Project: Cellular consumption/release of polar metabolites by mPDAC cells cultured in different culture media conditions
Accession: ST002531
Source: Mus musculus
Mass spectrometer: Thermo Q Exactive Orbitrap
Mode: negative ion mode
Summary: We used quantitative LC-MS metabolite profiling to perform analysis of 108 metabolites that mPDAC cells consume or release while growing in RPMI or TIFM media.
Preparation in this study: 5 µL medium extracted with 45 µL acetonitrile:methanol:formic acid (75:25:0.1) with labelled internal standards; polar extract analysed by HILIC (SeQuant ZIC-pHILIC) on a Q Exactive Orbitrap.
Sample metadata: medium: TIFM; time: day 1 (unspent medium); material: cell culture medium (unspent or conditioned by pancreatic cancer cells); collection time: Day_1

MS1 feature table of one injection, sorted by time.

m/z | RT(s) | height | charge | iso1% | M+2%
384.525 | 545 | 4.9e4 | - | - | -
85.193 | 545 | 3.0e4 | - | - | -
258.923 | 546 | 2.0e5 | - | - | -
98.962 | 546 | 1.3e5 | - | - | -
753.668 | 546 | 8.7e4 | - | - | -
662.397 | 546 | 8.0e4 | - | - | -
310.930 | 546 | 7.9e4 | - | - | -
159.419 | 546 | 7.8e4 | - | - | -
865.192 | 546 | 7.7e4 | - | - | -
155.913 | 546 | 6.9e4 | - | - | -
250.850 | 546 | 6.8e4 | - | - | -
159.068 | 546 | 5.7e4 | - | - | -
136.086 | 546 | 4.8e4 | - | - | -
123.869 | 546 | 3.4e4 | - | - | -
152.012 | 546 | 3.1e4 | - | - | -
98.959 | 547 | 2.5e5 | - | - | -
208.847 | 547 | 7.2e4 | - | - | -
212.841 | 547 | 6.8e4 | - | - | -
253.944 | 547 | 5.7e4 | - | - | -
637.918 | 547 | 5.7e4 | - | - | -
389.893 | 547 | 5.4e4 | - | - | -
188.417 | 547 | 5.3e4 | - | - | -
312.355 | 547 | 4.9e4 | - | - | -
174.966 | 547 | 4.2e4 | - | - | -
80.141 | 547 | 4.1e4 | - | - | -
75.478 | 547 | 4.0e4 | - | - | -
78.090 | 547 | 3.6e4 | - | - | -
96.985 | 549 | 2.3e5 | - | - | -
276.934 | 549 | 2.2e5 | - | - | -
135.069 | 549 | 1.7e5 | - | - | -
254.941 | 549 | 1.6e5 | - | - | -
98.953 | 549 | 1.2e5 | - | - | -
246.059 | 549 | 1.0e5 | - | - | -
270.800 | 549 | 8.6e4 | - | - | -
334.915 | 549 | 8.2e4 | - | - | -
216.295 | 549 | 6.5e4 | - | - | -
356.918 | 549 | 5.5e4 | - | - | -
88.770 | 549 | 4.4e4 | - | - | -
84.870 | 549 | 3.6e4 | - | - | -
72.690 | 549 | 3.2e4 | - | - | -
119.987 | 550 | 2.6e5 | - | - | -
96.959 | 550 | 2.5e5 | - | - | -
160.843 | 550 | 2.2e5 | - | - | -
74.941 | 550 | 1.1e5 | - | - | -
210.844 | 550 | 1.1e5 | - | - | -
88.005 | 550 | 8.9e4 | - | - | -
234.933 | 550 | 8.8e4 | - | - | -
74.962 | 550 | 8.4e4 | - | - | -
266.806 | 550 | 7.9e4 | - | - | -
188.419 | 550 | 7.8e4 | - | - | -
469.732 | 550 | 6.3e4 | - | - | -
224.231 | 550 | 6.0e4 | - | - | -
384.521 | 550 | 5.2e4 | - | - | -
102.876 | 550 | 4.8e4 | - | - | -
138.034 | 550 | 4.7e4 | - | - | -
97.521 | 550 | 4.7e4 | - | - | -
227.529 | 550 | 4.7e4 | - | - | -
208.965 | 550 | 4.4e4 | - | - | -
74.844 | 550 | 4.3e4 | - | - | -
160.546 | 550 | 4.1e4 | - | - | -
81.197 | 550 | 4.0e4 | - | - | -
74.215 | 550 | 3.7e4 | - | - | -
159.476 | 551 | 1.6e5 | - | - | -
150.888 | 551 | 1.6e5 | - | - | -
162.840 | 551 | 1.4e5 | - | - | -
464.207 | 551 | 8.0e4 | - | - | -
271.319 | 551 | 8.0e4 | - | - | -
662.411 | 551 | 7.7e4 | - | - | -
350.362 | 551 | 7.5e4 | - | - | -
152.873 | 551 | 6.9e4 | - | - | -
523.384 | 551 | 6.9e4 | - | - | -
294.401 | 551 | 6.8e4 | - | - | -
115.982 | 551 | 6.6e4 | - | - | -
250.852 | 551 | 6.2e4 | - | - | -
340.807 | 551 | 6.1e4 | - | - | -
104.413 | 551 | 6.0e4 | - | - | -
256.744 | 551 | 6.0e4 | - | - | -
119.313 | 551 | 5.9e4 | - | - | -
360.117 | 551 | 5.9e4 | - | - | -
95.033 | 551 | 5.9e4 | - | - | -
668.608 | 551 | 5.7e4 | - | - | -
463.928 | 551 | 5.5e4 | - | - | -
85.202 | 551 | 5.5e4 | - | - | -
395.756 | 551 | 5.0e4 | - | - | -
74.223 | 551 | 4.9e4 | - | - | -
192.245 | 551 | 4.9e4 | - | - | -
74.531 | 551 | 4.8e4 | - | - | -
173.091 | 551 | 4.7e4 | - | - | -
506.351 | 551 | 4.6e4 | - | - | -
81.553 | 551 | 4.4e4 | - | - | -
75.796 | 551 | 3.7e4 | - | - | -
637.893 | 552 | 1.5e5 | - | - | -
220.015 | 552 | 1.2e5 | - | - | -
131.958 | 552 | 8.8e4 | - | - | -
159.535 | 552 | 7.9e4 | - | - | -
184.703 | 552 | 7.2e4 | - | - | -
74.220 | 552 | 6.5e4 | - | - | -
541.273 | 552 | 6.4e4 | - | - | -
176.458 | 552 | 5.9e4 | - | - | -
123.990 | 552 | 5.7e4 | - | - | -
128.692 | 552 | 5.6e4 | - | - | -
211.733 | 552 | 5.4e4 | - | - | -
150.205 | 552 | 5.2e4 | - | - | -
264.922 | 552 | 5.2e4 | - | - | -
152.888 | 552 | 5.1e4 | - | - | -
130.846 | 552 | 4.9e4 | - | - | -
232.614 | 552 | 4.9e4 | - | - | -
162.539 | 552 | 4.7e4 | - | - | -
152.924 | 552 | 4.6e4 | - | - | -
74.239 | 552 | 4.6e4 | - | - | -
107.594 | 552 | 4.3e4 | - | - | -
72.391 | 552 | 4.2e4 | - | - | -
86.022 | 552 | 4.0e4 | - | - | -
86.409 | 552 | 3.9e4 | - | - | -
96.964 | 553 | 2.7e5 | - | - | -
135.069 | 553 | 2.4e5 | - | - | -
96.985 | 553 | 1.9e5 | - | - | -
325.029 | 553 | 1.5e5 | - | - | -
252.102 | 553 | 1.5e5 | - | - | -
201.804 | 553 | 1.2e5 | - | - | -
138.989 | 553 | 1.2e5 | - | - | -
396.987 | 553 | 1.2e5 | - | - | -
172.832 | 553 | 1.1e5 | - | - | -
586.758 | 553 | 7.2e4 | - | - | -
121.984 | 553 | 6.9e4 | - | - | -
301.903 | 553 | 6.7e4 | - | - | -
92.471 | 553 | 6.6e4 | - | - | -
245.160 | 553 | 6.3e4 | - | - | -
197.527 | 553 | 6.0e4 | - | - | -
523.370 | 553 | 6.0e4 | - | - | -
144.137 | 553 | 5.5e4 | - | - | -
201.636 | 553 | 5.5e4 | - | - | -
168.752 | 553 | 5.4e4 | - | - | -
149.317 | 553 | 5.4e4 | - | - | -
89.206 | 553 | 5.4e4 | - | - | -
287.176 | 553 | 5.3e4 | - | - | -
79.106 | 553 | 5.0e4 | - | - | -
71.795 | 553 | 4.4e4 | - | - | -
144.031 | 553 | 4.2e4 | - | - | -
141.648 | 553 | 4.2e4 | - | - | -
159.484 | 553 | 4.0e4 | - | - | -
222.049 | 554 | 2.1e5 | - | - | -
282.036 | 554 | 1.9e5 | - | - | -
135.896 | 554 | 1.5e5 | - | - | -
168.838 | 554 | 1.3e5 | - | - | -
166.027 | 554 | 1.1e5 | - | - | -
171.833 | 554 | 8.0e4 | - | - | -
132.901 | 554 | 6.8e4 | - | - | -
289.052 | 554 | 6.5e4 | - | - | -
115.004 | 554 | 6.5e4 | - | - | -
85.206 | 554 | 6.0e4 | - | - | -
687.965 | 554 | 4.9e4 | - | - | -
73.602 | 554 | 3.9e4 | - | - | -
260.982 | 556 | 2.4e5 | - | - | -
258.984 | 556 | 2.0e5 | - | - | -
150.891 | 556 | 1.5e5 | - | - | -
159.479 | 556 | 1.2e5 | - | - | -
170.998 | 556 | 1.1e5 | - | - | -
397.096 | 556 | 7.8e4 | - | - | -
159.537 | 556 | 6.4e4 | - | - | -
753.677 | 556 | 5.9e4 | - | - | -
237.872 | 556 | 4.8e4 | - | - | -
898.728 | 556 | 4.5e4 | - | - | -
403.085 | 556 | 4.3e4 | - | - | -
184.063 | 556 | 4.2e4 | - | - | -
217.019 | 557 | 1.6e5 | - | - | -
295.009 | 557 | 1.4e5 | - | - | -
215.006 | 557 | 1.3e5 | - | - | -
662.386 | 557 | 4.9e4 | - | - | -
823.959 | 557 | 4.5e4 | - | - | -
115.603 | 557 | 4.4e4 | - | - | -
395.100 | 558 | 2.1e5 | - | - | -
74.025 | 558 | 2.0e5 | - | - | -
125.901 | 558 | 4.0e4 | - | - | -
137.987 | 558 | 2.9e4 | - | - | -
257.821 | 559 | 8.4e4 | - | - | -
255.824 | 559 | 7.0e4 | - | - | -
214.997 | 559 | 6.2e4 | - | - | -
299.033 | 559 | 4.6e4 | - | - | -
203.058 | 560 | 5.4e4 | - | - | -
215.076 | 560 | 4.9e4 | - | - | -
98.829 | 560 | 4.5e4 | - | - | -
115.993 | 560 | 3.1e4 | - | - | -
74.025 | 562 | 2.3e5 | - | - | -
182.086 | 562 | 1.3e5 | - | - | -
190.041 | 562 | 9.5e4 | - | - | -
212.023 | 562 | 7.4e4 | - | - | -
80.966 | 562 | 4.8e4 | - | - | -
119.049 | 562 | 3.6e4 | - | - | -
116.073 | 562 | 3.5e4 | - | - | -
113.000 | 562 | 3.4e4 | - | - | -
182.076 | 562 | 3.0e4 | - | - | -
215.063 | 563 | 8.6e4 | - | - | -
423.937 | 563 | 7.6e4 | - | - | -
176.011 | 563 | 4.2e4 | - | - | -
104.413 | 563 | 3.1e4 | - | - | -
242.069 | 564 | 1.0e5 | - | - | -
188.022 | 564 | 7.4e4 | - | - | -
306.103 | 564 | 5.8e4 | - | - | -
159.080 | 564 | 5.6e4 | - | - | -
